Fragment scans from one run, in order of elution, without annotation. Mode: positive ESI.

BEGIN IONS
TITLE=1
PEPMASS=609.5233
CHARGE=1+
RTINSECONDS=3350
592.6845 3
591.6393 41
573.6624 7
535.6606 6
517.5661 8
355.1319 15
331.2996 3
313.2678 6
311.3328 7
305.3289 19
287.3222 5
285.3123 7
279.2594 100
277.2710 6
269.2294 6
267.2772 3
261.3113 4
213.2109 4
203.2091 4
201.2085 4
199.1165 4
185.1539 5
149.0432 5
135.0414 5
END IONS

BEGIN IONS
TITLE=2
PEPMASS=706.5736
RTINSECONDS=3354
266.2496 11
184.0065 100
END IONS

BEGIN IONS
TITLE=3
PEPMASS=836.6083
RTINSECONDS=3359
651.6176 13
185.9938 3
185.0008 11
183.9926 100
END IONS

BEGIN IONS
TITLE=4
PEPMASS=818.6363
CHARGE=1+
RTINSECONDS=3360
760.7056 96
759.7245 19
758.7975 7
677.7783 12
633.7217 21
632.7305 8
552.4216 6
184.8530 4
184.0323 100
END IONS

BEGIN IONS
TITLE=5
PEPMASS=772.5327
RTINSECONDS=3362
729.4816 8
631.5054 11
489.2372 4
185.0766 11
184.0731 100
164.0081 11
124.9996 4
120.9660 10
END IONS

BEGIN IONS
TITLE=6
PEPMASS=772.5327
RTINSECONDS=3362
730.2055 3
729.5860 100
649.6138 9
631.6285 16
412.3235 4
386.3154 5
185.0160 6
184.0406 44
END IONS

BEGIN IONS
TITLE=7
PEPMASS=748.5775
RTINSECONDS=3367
748.5720 4
730.5699 11
705.5569 32
704.5579 7
625.5846 4
607.6788 8
385.2718 27
364.2632 67
183.9958 100
END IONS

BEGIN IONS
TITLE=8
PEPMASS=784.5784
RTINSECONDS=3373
725.4984 48
724.5899 100
723.8391 15
601.5515 7
600.5588 15
183.9713 9
END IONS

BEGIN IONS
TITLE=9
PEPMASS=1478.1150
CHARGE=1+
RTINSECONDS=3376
1419.1598 6
943.6708 12
901.7039 4
786.6769 4
774.6517 14
761.6475 6
760.6631 74
744.7317 8
734.8211 5
732.7084 11
718.6398 100
717.7716 7
692.7444 6
END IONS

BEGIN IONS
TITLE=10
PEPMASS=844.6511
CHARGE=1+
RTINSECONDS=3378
826.9565 11
787.7439 3
786.6530 90
785.5848 100
784.7646 10
781.5204 3
762.7764 3
746.8249 4
703.6122 27
661.6636 4
659.5374 37
657.6292 5
588.3724 4
184.0446 12
END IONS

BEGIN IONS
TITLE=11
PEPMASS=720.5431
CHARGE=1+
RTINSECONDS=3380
579.5251 19
186.0776 5
185.0766 13
184.0731 100
END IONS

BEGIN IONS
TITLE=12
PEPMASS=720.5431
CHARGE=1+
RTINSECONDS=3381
579.5563 100
578.6495 23
577.5963 11
183.9740 8
END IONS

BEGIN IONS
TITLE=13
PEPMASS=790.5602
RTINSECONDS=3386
731.6884 15
605.6205 100
185.9743 6
184.9755 8
184.0036 19
END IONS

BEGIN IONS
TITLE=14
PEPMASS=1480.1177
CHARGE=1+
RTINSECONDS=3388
1421.0947 22
945.6853 8
944.6617 10
943.8516 9
931.5876 3
929.7612 5
903.6639 5
902.6243 3
804.8185 6
788.6317 4
787.8333 14
786.7025 5
776.7462 14
775.6373 15
774.7130 5
762.6497 80
761.6512 68
760.6682 64
748.6616 18
746.8032 9
745.6960 11
744.9005 9
742.5090 4
735.7878 5
734.6814 21
733.6227 4
732.7100 17
720.7113 57
719.6658 100
718.6322 49
712.7512 3
693.7161 23
692.6780 7
691.2907 5
577.5670 8
END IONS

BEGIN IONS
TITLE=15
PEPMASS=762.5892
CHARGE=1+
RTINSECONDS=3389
385.2760 6
378.3078 15
185.9775 8
185.0086 25
184.0218 100
END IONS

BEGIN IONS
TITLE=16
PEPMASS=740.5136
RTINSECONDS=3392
722.6945 5
697.5897 100
681.6074 13
617.6271 6
599.6043 42
577.6188 4
380.3291 8
379.3517 16
378.3399 12
362.3347 4
163.9362 7
END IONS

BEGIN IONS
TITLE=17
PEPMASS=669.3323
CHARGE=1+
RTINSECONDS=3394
652.2006 100
650.8926 3
339.9800 26
295.2505 84
277.2104 10
END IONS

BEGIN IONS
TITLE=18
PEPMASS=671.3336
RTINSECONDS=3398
654.3392 100
653.5051 13
342.1040 19
341.0993 5
340.0606 6
297.3646 23
296.3034 15
295.2794 50
279.3128 3
277.3420 8
END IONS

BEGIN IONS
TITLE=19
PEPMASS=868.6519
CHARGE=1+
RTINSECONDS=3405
850.7811 7
810.6301 100
809.5603 19
808.5507 9
783.6946 9
685.5103 6
683.7166 37
669.6512 4
504.4087 4
END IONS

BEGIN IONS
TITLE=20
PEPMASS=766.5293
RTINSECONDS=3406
723.5492 100
707.5836 10
668.5657 3
643.5963 6
625.5817 56
379.2960 5
378.2991 4
183.9960 12
163.9187 4
END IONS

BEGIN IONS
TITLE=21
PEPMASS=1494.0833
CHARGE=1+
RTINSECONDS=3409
1435.2225 9
943.7191 8
917.6921 5
787.6791 3
775.7354 5
774.7733 10
762.6670 12
761.6950 18
760.6770 100
748.7290 12
734.6607 77
733.6727 34
732.6021 21
END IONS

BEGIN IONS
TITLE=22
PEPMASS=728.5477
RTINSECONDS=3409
366.2658 8
365.2945 70
364.2919 100
363.2893 53
267.2876 3
266.2840 3
95.0851 4
END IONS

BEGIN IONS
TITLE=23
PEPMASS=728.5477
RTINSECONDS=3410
710.6370 26
587.6017 7
366.2635 46
365.2815 100
364.3277 83
363.3660 16
END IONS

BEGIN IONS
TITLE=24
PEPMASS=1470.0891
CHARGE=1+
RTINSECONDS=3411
1451.2649 12
1134.1523 12
967.0579 23
775.7059 6
761.8032 9
745.6063 4
744.8032 36
737.6071 14
736.6404 18
735.7146 13
726.7889 31
721.6655 4
709.5430 11
707.6273 16
603.6371 100
480.5154 6
END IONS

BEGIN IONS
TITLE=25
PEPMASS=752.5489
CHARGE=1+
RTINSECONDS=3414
734.6227 57
733.6584 10
611.5807 96
394.3278 53
393.3307 100
392.3314 70
391.3438 7
390.3015 76
389.3446 18
388.3181 24
387.3374 13
366.2816 34
365.2915 69
364.2952 54
363.3244 19
361.2971 16
360.2931 26
359.3013 17
END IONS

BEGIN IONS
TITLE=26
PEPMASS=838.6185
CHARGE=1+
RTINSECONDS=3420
653.6949 11
186.0166 8
185.0142 27
184.0102 100
END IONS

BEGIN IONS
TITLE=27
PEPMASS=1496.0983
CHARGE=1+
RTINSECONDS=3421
1437.2427 9
1436.2764 3
947.8666 6
944.9731 4
919.7350 6
918.7290 8
846.8750 5
777.8446 7
776.8286 7
775.7852 17
774.7013 8
769.6854 6
768.6866 5
763.8293 8
762.7053 70
761.6730 100
760.6552 57
750.7936 11
749.7137 16
748.8422 20
746.7510 6
736.6766 36
735.7446 91
734.6157 60
733.7506 10
732.9636 3
629.8083 4
628.2846 7
479.3390 3
END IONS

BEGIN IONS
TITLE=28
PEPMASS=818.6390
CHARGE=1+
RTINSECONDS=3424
800.7327 4
775.5441 15
760.6391 14
759.6396 78
758.5869 7
677.5143 70
634.2705 3
633.6111 100
632.6453 3
619.5783 7
183.9488 39
END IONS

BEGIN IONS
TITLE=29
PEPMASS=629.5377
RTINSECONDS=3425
343.3003 52
342.3008 100
341.3118 67
270.1942 6
269.1870 6
END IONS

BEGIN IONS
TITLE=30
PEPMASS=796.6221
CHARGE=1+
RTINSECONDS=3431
737.5942 12
655.6292 100
654.6758 24
653.6714 8
184.0051 32
END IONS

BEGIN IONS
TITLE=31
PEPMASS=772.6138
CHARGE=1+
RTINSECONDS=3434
729.5889 28
713.6030 5
712.5812 5
631.6294 20
629.6608 4
186.0014 6
184.9976 20
184.0404 100
END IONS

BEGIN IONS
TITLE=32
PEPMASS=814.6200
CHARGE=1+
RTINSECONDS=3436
771.4849 3
755.6300 8
629.6995 4
185.9927 6
185.0258 20
184.0158 100
END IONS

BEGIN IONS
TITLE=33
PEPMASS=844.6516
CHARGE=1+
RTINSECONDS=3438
786.6932 33
785.5266 17
703.7941 8
659.6890 100
184.1695 4
END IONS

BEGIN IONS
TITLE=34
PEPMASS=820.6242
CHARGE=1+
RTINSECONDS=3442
820.6334 4
761.5552 17
760.6008 3
679.6203 100
635.6316 6
183.9639 59
END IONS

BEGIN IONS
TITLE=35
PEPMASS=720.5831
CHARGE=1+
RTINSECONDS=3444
479.4097 5
185.9755 4
184.9995 19
184.0159 100
END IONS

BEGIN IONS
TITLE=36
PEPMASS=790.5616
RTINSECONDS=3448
747.5767 18
731.6337 8
649.6138 18
605.6678 100
404.3701 7
185.0394 4
184.0071 10
END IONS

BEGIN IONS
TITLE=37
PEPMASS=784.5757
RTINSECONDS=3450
784.5781 7
725.4987 11
724.4961 9
601.5076 17
600.5029 16
599.5007 3
579.5257 7
578.5218 7
185.0768 6
184.0731 100
146.9816 26
END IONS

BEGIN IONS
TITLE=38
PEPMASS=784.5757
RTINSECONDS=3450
725.5883 49
724.6242 100
723.6179 9
643.6813 6
629.6492 54
628.6508 12
627.6542 5
601.6296 6
600.6155 14
185.0129 4
184.0241 39
END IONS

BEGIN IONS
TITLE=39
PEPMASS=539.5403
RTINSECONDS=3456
539.5401 5
521.5820 15
520.6053 5
311.3027 3
310.2979 6
309.3200 3
301.2721 13
300.2727 29
299.2975 16
284.2226 7
283.2379 52
282.2676 100
281.3032 55
254.2367 5
253.2492 4
END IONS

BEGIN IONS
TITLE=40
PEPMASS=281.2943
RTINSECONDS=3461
265.8571 6
265.2303 100
264.2301 14
263.2743 5
247.1999 58
226.2196 4
212.0964 5
198.1587 3
177.1803 4
170.0766 3
156.0408 4
149.1069 3
142.0304 4
123.0877 3
END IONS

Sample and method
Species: Homo sapiens
Mass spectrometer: LTQ Orbitrap Velos
Time: 3 hours
Treatment: MERS-CoV expressing RFP infection
Material: Calu-3 2B4 cells
Method: lipidomics, positive mode
Dataset: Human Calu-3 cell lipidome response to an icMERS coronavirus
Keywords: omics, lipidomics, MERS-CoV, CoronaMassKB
